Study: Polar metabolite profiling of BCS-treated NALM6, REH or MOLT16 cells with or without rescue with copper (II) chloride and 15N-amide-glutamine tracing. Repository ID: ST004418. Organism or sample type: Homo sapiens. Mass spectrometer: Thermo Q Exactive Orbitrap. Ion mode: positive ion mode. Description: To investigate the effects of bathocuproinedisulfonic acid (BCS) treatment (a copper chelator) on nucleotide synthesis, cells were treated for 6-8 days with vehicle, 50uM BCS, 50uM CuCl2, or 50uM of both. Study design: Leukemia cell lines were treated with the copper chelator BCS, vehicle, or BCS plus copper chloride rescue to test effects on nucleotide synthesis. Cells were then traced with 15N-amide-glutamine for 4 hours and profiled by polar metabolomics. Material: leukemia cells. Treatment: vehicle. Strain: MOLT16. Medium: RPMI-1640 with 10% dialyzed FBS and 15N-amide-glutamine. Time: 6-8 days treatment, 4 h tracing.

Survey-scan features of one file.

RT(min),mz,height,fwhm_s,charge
6.73,218.066,2.8e5,22,-
6.73,128.144,1.5e5,86,-
6.73,245.193,1.0e5,96,-
6.78,197.056,5.2e5,41,-
6.78,437.079,1.3e5,21,-
6.78,184.108,1.3e5,48,-
6.78,201.051,1.2e5,25,-
6.78,493.120,1.1e5,31,-
6.78,207.061,8.8e4,54,-
6.78,853.886,8.4e4,31,-
6.81,178.123,2.5e5,31,-
6.81,341.046,2.4e5,22,-
6.81,630.046,2.3e5,31,-
6.81,127.039,8.0e4,21,-
6.83,836.908,8.2e5,32,1
6.83,460.042,2.9e5,21,1
6.83,203.139,1.9e5,18,-
6.83,365.089,1.2e5,82,-
6.83,164.067,1.0e5,73,-
6.86,278.086,3.0e5,82,-
6.86,234.076,2.6e5,37,-
6.86,134.081,1.2e5,21,-
6.86,782.956,9.5e4,22,-
6.88,260.076,1.9e5,53,-
6.88,496.939,1.5e5,35,-
6.88,194.118,1.1e5,89,-
6.91,300.068,2.5e5,18,-
6.91,852.883,2.1e5,32,-
6.91,202.119,1.7e5,32,-
6.91,102.128,1.5e5,26,-
6.91,260.019,9.6e4,16,-
6.91,410.100,8.7e4,22,-
6.91,163.072,8.4e4,25,-
6.93,252.047,1.9e5,31,-
6.93,151.097,9.1e4,70,-
6.95,232.042,2.4e5,29,-
6.95,397.144,1.9e5,16,-
6.98,90.091,1.6e5,16,-
6.98,120.070,9.1e4,34,-
6.98,456.916,8.9e4,25,-
7.00,120.061,1.2e5,10,-
7.03,165.088,3.6e5,7,-
7.03,161.092,3.3e5,29,-
7.03,302.242,1.9e5,41,-
7.03,166.071,1.9e5,9,-
7.05,77.091,1.0e6,25,-
7.05,461.358,2.1e5,86,-
7.05,224.103,1.6e5,28,-
7.05,156.077,8.8e4,15,-
7.05,349.140,8.1e4,7,-
7.08,72.081,5.2e5,26,-
7.08,132.095,3.2e5,19,-
7.08,177.088,3.0e5,22,-
7.08,224.039,2.4e5,18,-
7.08,413.140,1.8e5,12,-
7.08,123.097,1.4e5,25,-
7.08,858.891,1.1e5,24,-
7.08,820.914,9.3e4,16,-
7.10,244.079,4.7e5,28,-
7.10,103.039,3.0e5,50,-
7.10,804.940,2.8e5,21,1
7.10,444.379,2.6e5,94,-
7.10,168.077,1.7e5,22,-
7.10,247.109,1.4e5,15,-
7.10,367.133,9.7e4,15,-
7.13,100.112,1.0e6,120,-
7.13,721.503,2.0e5,56,-
7.13,220.094,8.9e4,7,-
7.15,440.942,4.5e5,28,1
7.15,436.141,4.2e5,13,1
7.15,173.201,2.9e5,170,-
7.15,408.970,2.8e5,16,-
7.15,120.070,1.4e5,28,-
7.15,158.165,9.4e4,44,-
7.15,458.124,8.1e4,6,-
7.15,349.063,8.0e4,16,-
7.18,206.078,2.6e5,22,-
7.18,363.139,1.0e5,7,-
7.20,127.050,4.4e5,4,-
7.20,295.052,4.1e5,13,-
7.20,181.029,3.7e5,22,-
7.20,183.062,1.9e5,31,-
7.20,166.052,1.9e5,19,-
7.20,140.002,1.5e5,24,-
7.20,722.506,1.0e5,70,-
7.22,243.110,3.9e5,12,-
7.22,124.024,2.8e5,24,-
7.22,806.937,2.3e5,7,-
7.22,267.058,1.4e5,12,-
7.22,350.058,1.3e5,9,-
7.22,161.165,1.2e5,31,-
7.22,267.097,1.2e5,9,-
7.22,164.092,1.0e5,12,-
7.25,214.032,8.3e5,13,-
7.25,271.092,8.0e5,12,1
7.25,409.084,6.1e5,10,1
7.25,195.077,5.1e5,12,-
7.25,388.986,4.9e5,10,-
7.25,361.123,4.7e5,12,-
7.25,186.040,3.9e5,13,-
7.25,653.102,3.6e5,10,1
7.25,259.092,3.6e5,22,-
7.25,298.052,2.5e5,9,-
7.25,317.085,2.2e5,13,-
7.25,306.117,2.1e5,9,-
7.25,327.080,2.1e5,21,-
7.25,279.058,2.1e5,48,-
7.25,261.144,2.0e5,9,-
7.25,190.084,2.0e5,10,-
7.25,328.113,1.4e5,12,-
7.25,784.954,1.4e5,10,-
7.25,272.123,1.4e5,12,-
7.25,256.081,1.3e5,9,-
7.25,437.079,1.2e5,15,-
7.25,116.064,1.2e5,16,-
7.25,165.066,1.2e5,16,-
7.25,386.118,1.1e5,7,-
7.25,429.999,1.1e5,10,-
7.25,188.092,9.4e4,10,-
7.25,340.112,9.0e4,12,-
7.27,227.066,1.0e6,10,-
7.27,358.123,7.8e5,12,1
7.27,297.068,7.7e5,10,1
7.27,415.097,7.6e5,13,1
7.27,201.051,7.0e5,10,-
7.27,124.063,6.8e5,10,-
7.27,367.004,6.8e5,10,-
7.27,413.081,6.1e5,13,1
7.27,344.107,5.8e5,13,-
7.27,325.063,5.4e5,12,-
7.27,452.075,5.4e5,12,1
7.27,109.040,5.2e5,12,-
7.27,201.087,5.2e5,13,-
7.27,190.108,4.5e5,13,-
7.27,385.086,3.8e5,12,-
7.27,121.040,3.7e5,12,-
7.27,417.113,3.5e5,12,-
7.27,143.045,3.0e5,12,-
7.27,525.147,2.9e5,9,-
7.27,559.997,2.6e5,10,-
7.27,311.107,2.5e5,10,-
7.27,454.054,2.5e5,12,-
7.27,286.102,2.4e5,10,-
7.27,353.118,2.4e5,12,-
7.27,373.086,2.2e5,10,-
7.27,125.035,1.9e5,10,-
7.27,482.086,1.7e5,9,-
7.27,140.034,1.7e5,50,-
7.27,296.086,1.7e5,9,-
7.27,328.076,1.4e5,10,-
7.27,269.076,1.3e5,18,-
7.27,315.118,1.3e5,15,-
7.27,315.142,1.2e5,6,-
7.27,393.035,1.2e5,7,-
7.27,772.062,1.2e5,6,-
7.27,228.098,1.1e5,10,-
7.27,270.059,1.1e5,28,-
7.27,309.128,1.0e5,10,-
7.27,255.061,9.9e4,15,-
7.27,476.036,9.7e4,6,-
7.30,289.102,9.1e5,12,1
7.30,371.053,5.6e5,10,-
7.30,199.072,4.7e5,12,-
7.30,149.071,4.0e5,16,-
7.30,213.087,3.8e5,18,-
7.30,455.090,3.3e5,12,-
7.30,377.117,2.8e5,16,-
7.30,243.097,2.7e5,12,-
7.30,137.071,2.7e5,19,-
7.30,233.065,2.5e5,13,-
7.30,329.096,2.5e5,19,-
7.30,241.154,2.5e5,26,-
7.30,373.123,2.4e5,13,-
7.30,434.128,2.2e5,18,-
7.30,241.082,2.2e5,15,-
7.30,345.091,1.9e5,10,-
7.30,313.065,1.7e5,9,-
7.30,432.148,1.7e5,7,-
7.30,515.060,1.7e5,10,-
7.30,357.091,1.6e5,9,-
7.30,457.064,1.6e5,9,-
7.30,176.038,1.5e5,9,-
7.30,316.112,1.3e5,10,-
7.30,299.086,1.2e5,16,-
7.30,325.102,1.2e5,12,-
7.30,136.039,1.1e5,18,-
7.30,168.069,1.0e5,47,-
7.30,332.096,1.0e5,12,-
7.30,158.093,8.6e4,15,-
7.30,540.093,8.0e4,7,-
7.32,167.082,9.0e5,18,-
7.32,184.061,7.4e5,34,-
7.32,328.063,4.8e5,10,-
7.32,307.112,3.7e5,16,-
7.32,425.139,3.2e5,10,-
7.32,315.081,2.8e5,13,-
7.32,137.035,2.8e5,13,-
7.32,244.093,2.5e5,15,-
7.32,341.096,2.3e5,12,-
7.32,421.144,2.3e5,10,-
7.32,334.075,2.0e5,15,-
7.32,277.054,1.9e5,15,-
7.32,183.077,1.9e5,13,-
7.32,88.112,1.7e5,22,-
7.32,288.070,1.7e5,16,-
7.32,231.061,1.6e5,10,-
7.32,88.022,1.4e5,171,-
7.32,130.123,1.4e5,42,-
7.32,369.091,1.2e5,10,-
7.32,375.102,1.2e5,18,-
7.32,388.086,1.1e5,35,-
7.32,330.080,1.1e5,15,-
7.32,345.128,1.0e5,26,-
7.32,138.092,8.5e4,18,-
7.35,272.076,7.3e5,20,-
7.35,155.045,6.5e5,13,-
7.35,121.081,6.5e5,18,-
7.35,278.099,5.6e5,12,-
7.35,399.102,4.9e5,18,-
7.35,538.005,4.7e5,12,-
7.35,174.076,4.6e5,86,-
7.35,391.097,4.0e5,13,-
7.35,289.054,3.9e5,16,-
7.35,274.079,3.6e5,9,-
7.35,117.068,3.5e5,19,-
7.35,347.096,2.0e5,13,-
7.35,404.117,1.8e5,7,-
7.35,386.094,1.8e5,7,-
7.35,431.092,1.7e5,16,-
7.35,326.106,1.3e5,12,-
7.35,372.138,1.3e5,28,-
7.35,188.056,1.3e5,12,-
7.35,376.133,1.2e5,15,-
7.35,151.050,1.2e5,10,-
7.37,116.067,5.2e5,18,-
7.37,181.061,1.4e5,26,-
7.37,157.097,1.3e5,13,-
7.37,359.253,1.3e5,16,-
7.37,313.102,1.2e5,18,-
7.37,354.102,1.1e5,18,-
7.37,334.112,9.2e4,12,-
7.39,320.077,3.3e5,12,-
7.39,438.123,1.9e5,22,-
7.39,189.124,1.6e5,13,-
7.39,612.995,1.5e5,7,-
7.39,121.088,1.5e5,19,-
7.39,420.113,1.2e5,9,-
7.39,778.510,1.2e5,13,-
7.39,293.086,1.2e5,10,-
7.39,319.019,1.1e5,35,-
7.39,554.106,9.6e4,18,-
7.42,319.064,6.9e5,18,1
7.42,296.130,5.1e5,120,-
7.42,344.057,4.2e5,40,-
7.42,194.103,2.3e5,12,-
7.42,167.034,1.8e5,28,-
7.42,174.998,1.8e5,9,-
7.42,405.112,1.7e5,19,-
7.42,383.053,1.4e5,15,-
7.42,463.088,1.3e5,22,-
7.42,408.112,1.2e5,19,-
7.42,205.191,8.4e4,7,-
7.44,221.113,7.4e5,38,-
7.44,386.168,2.1e5,25,-
7.44,303.117,1.9e5,35,-
7.44,128.071,1.4e5,169,-
7.44,419.074,1.1e5,16,-
7.44,365.117,1.1e5,26,-
7.47,289.072,5.3e5,23,-
7.47,228.050,4.9e5,15,-
7.47,155.034,4.3e5,26,-
7.47,485.070,1.8e5,13,-
7.47,228.062,1.4e5,12,-
7.47,125.023,1.1e5,34,-
7.47,198.149,9.9e4,9,-
7.49,113.035,4.1e5,12,-
7.49,341.046,2.8e5,19,-
7.49,206.102,2.7e5,29,-
7.49,499.067,1.9e5,20,-
7.49,786.159,1.8e5,13,-
7.49,465.134,1.3e5,13,-
7.49,260.087,1.3e5,16,-
7.49,181.050,1.2e5,15,-
7.49,172.142,1.0e5,130,-
7.49,73.028,1.0e5,15,-
7.49,506.257,8.5e4,23,-
7.52,147.044,7.0e5,18,-
7.52,381.044,5.3e5,12,-
7.52,367.048,4.8e5,26,-
7.52,173.045,4.6e5,22,-
7.52,209.044,4.3e5,32,-
7.52,183.029,3.5e5,20,-
7.52,389.030,2.7e5,20,-
7.52,421.036,2.3e5,12,-
7.52,87.044,2.0e5,19,-
7.52,229.154,1.8e5,13,-
7.52,313.142,1.3e5,41,-
7.52,194.113,1.3e5,13,-
7.52,151.097,1.2e5,41,-
7.52,139.039,1.1e5,16,-
7.52,271.061,1.1e5,23,-
7.52,267.047,1.1e5,23,-
7.52,150.058,8.3e4,13,-
7.52,315.173,8.1e4,15,-
7.54,119.049,8.8e5,13,-
7.54,383.137,4.6e5,31,-
7.54,144.096,4.3e5,15,-
7.54,141.018,3.3e5,23,-
7.54,555.110,3.1e5,16,-
7.54,366.138,2.9e5,26,-
7.54,156.066,2.5e5,47,-
7.54,380.154,2.1e5,25,-
7.54,451.119,2.1e5,26,-
7.54,129.092,2.0e5,16,-
7.54,379.106,1.6e5,25,-
7.54,150.128,1.5e5,105,-
7.54,533.132,1.0e5,13,-
7.54,199.060,9.2e4,12,-
7.56,321.128,1.0e6,22,1
7.56,197.045,8.3e5,25,1
7.56,262.091,6.6e5,77,1
7.56,169.061,4.9e5,18,-
7.56,453.173,3.3e5,13,-
7.56,143.034,2.9e5,35,-
7.56,279.070,2.7e5,25,-
7.56,149.044,2.5e5,20,-
7.56,118.065,2.4e5,20,-
7.56,547.129,2.3e5,13,-
7.56,326.083,2.0e5,20,-
7.56,221.065,2.0e5,16,-
7.56,703.007,1.4e5,10,-
7.56,462.162,1.0e5,10,-
7.59,390.119,4.9e5,32,-
7.59,399.145,3.7e5,20,-
7.59,192.100,1.5e5,10,-
7.59,233.113,1.4e5,45,-
7.59,245.052,1.2e5,15,-
7.59,212.103,1.2e5,15,-
7.61,227.055,9.8e5,25,-
7.61,428.092,2.2e5,18,-
7.61,203.056,1.3e5,20,-
7.61,91.054,1.1e5,15,-
7.61,288.076,9.6e4,15,-
7.64,153.066,5.7e5,19,-
7.64,389.118,2.9e5,31,-
7.64,399.069,2.8e5,12,-
7.64,113.023,2.8e5,29,-
7.64,377.087,1.7e5,13,-
7.66,138.055,1.9e5,89,-
7.66,366.052,1.4e5,25,-
7.66,71.013,1.1e5,20,-
7.66,198.076,1.0e5,16,-
7.66,391.097,9.2e4,12,-
7.66,246.097,9.2e4,18,-
7.66,492.096,8.9e4,13,-
7.69,201.051,8.5e5,18,-
7.69,301.031,4.7e5,25,-
7.69,150.076,3.4e5,26,-
7.69,301.052,2.0e5,45,-
7.69,333.128,1.9e5,57,-
7.69,138.076,1.4e5,66,-
7.69,304.101,1.3e5,53,-
7.69,208.103,1.1e5,6,-
7.69,316.112,1.1e5,31,-
7.71,122.097,9.9e5,99,-
7.71,147.092,1.6e5,76,-
7.71,322.112,1.5e5,66,-
7.71,74.060,1.0e5,21,-
7.74,218.085,1.6e5,34,-
7.74,305.068,1.5e5,42,-
7.74,157.033,1.3e5,28,-
7.74,746.602,1.3e5,64,-
7.74,196.028,1.2e5,25,-
7.76,286.054,4.9e5,19,-
7.76,126.055,4.3e5,35,-
7.76,209.049,3.0e5,37,-
7.76,160.133,2.4e5,21,-
7.76,580.068,1.4e5,26,-
7.76,308.036,1.4e5,16,-
7.76,251.185,1.4e5,113,-
7.76,219.057,1.1e5,38,-
7.76,344.096,1.1e5,9,-
7.76,273.107,1.0e5,25,-
7.76,302.243,9.5e4,12,-
7.76,189.196,8.3e4,12,-
7.78,258.060,7.4e5,60,-
7.78,296.096,7.0e5,80,-
7.78,261.060,4.1e5,44,-
7.78,302.086,3.1e5,31,-
7.78,224.059,2.1e5,19,-
7.78,390.102,1.3e5,50,-
7.78,246.108,9.6e4,7,-
7.78,352.122,9.5e4,26,-
7.81,146.118,9.8e5,16,-
7.81,173.092,4.7e5,34,-
7.81,299.086,2.7e5,28,-
7.81,308.096,2.0e5,34,-
7.81,734.566,1.2e5,25,-
7.83,162.040,8.6e5,42,-
7.83,257.026,3.1e5,18,-
